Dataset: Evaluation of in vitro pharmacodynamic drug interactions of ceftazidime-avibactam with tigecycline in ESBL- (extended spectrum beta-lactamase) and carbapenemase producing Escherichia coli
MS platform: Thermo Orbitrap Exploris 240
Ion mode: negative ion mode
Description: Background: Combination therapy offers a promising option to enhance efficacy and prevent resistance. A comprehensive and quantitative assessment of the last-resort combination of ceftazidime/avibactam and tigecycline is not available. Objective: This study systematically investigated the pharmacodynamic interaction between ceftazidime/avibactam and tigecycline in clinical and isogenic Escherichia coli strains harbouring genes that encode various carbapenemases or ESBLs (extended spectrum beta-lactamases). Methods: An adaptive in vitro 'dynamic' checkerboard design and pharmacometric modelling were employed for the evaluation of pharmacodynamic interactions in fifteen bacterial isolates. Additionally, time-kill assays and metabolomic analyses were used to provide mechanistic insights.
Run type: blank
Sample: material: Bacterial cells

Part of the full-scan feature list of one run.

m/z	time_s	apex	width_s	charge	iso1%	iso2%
61.995	784	3.8e4	4	-	-	-
156.991	785	4.2e5	9	-	-	-
61.018	786	1.8e6	2	-	-	-
106.041	786	9.2e4	3	-	-	-
61.018	787	1.8e6	3	-	-	-
65.015	788	1.8e5	6	-	-	-
61.982	788	4.3e4	8	-	-	-
94.925	788	2.6e4	44	-	-	-
61.018	789	1.9e6	3	-	-	-
73.030	790	4.4e5	6	-	-	-
156.991	790	4.2e5	5	-	-	-
60.020	790	4.2e4	7	-	-	-
182.922	791	2.6e4	19	-	-	-
117.019	792	1.1e5	50	1	6	-
141.017	793	1.8e6	4	-	-	-
146.966	793	1.1e6	9	-	-	-
61.018	794	1.8e6	3	-	-	-
141.017	794	1.7e6	4	-	-	-
146.966	794	1.1e6	3	-	-	-
156.991	795	4.0e5	4	-	-	-
61.018	795	1.9e6	2	-	-	-
172.958	796	3.2e5	4	-	-	-
89.025	796	3.1e5	6	-	-	-
61.018	797	1.9e6	4	-	-	-
155.002	797	5.7e5	18	-	-	-
194.906	798	4.4e5	28	-	-	-
179.038	798	1.5e5	62	-	-	-
73.030	799	4.3e5	8	-	-	-
156.991	799	4.1e5	3	-	-	-
60.020	800	4.2e4	6	-	-	-
155.002	800	6.0e5	11	-	-	-
61.021	800	6.3e4	4	-	-	-
61.018	802	1.9e6	3	-	-	-
141.017	802	1.7e6	5	-	-	-
156.991	803	4.1e5	7	-	-	-
60.018	804	2.9e4	4	-	-	-
61.018	805	1.9e6	3	-	-	-
172.958	805	2.9e5	4	-	-	-
89.024	806	3.1e5	16	-	-	-
146.966	807	7.3e5	3	-	-	-
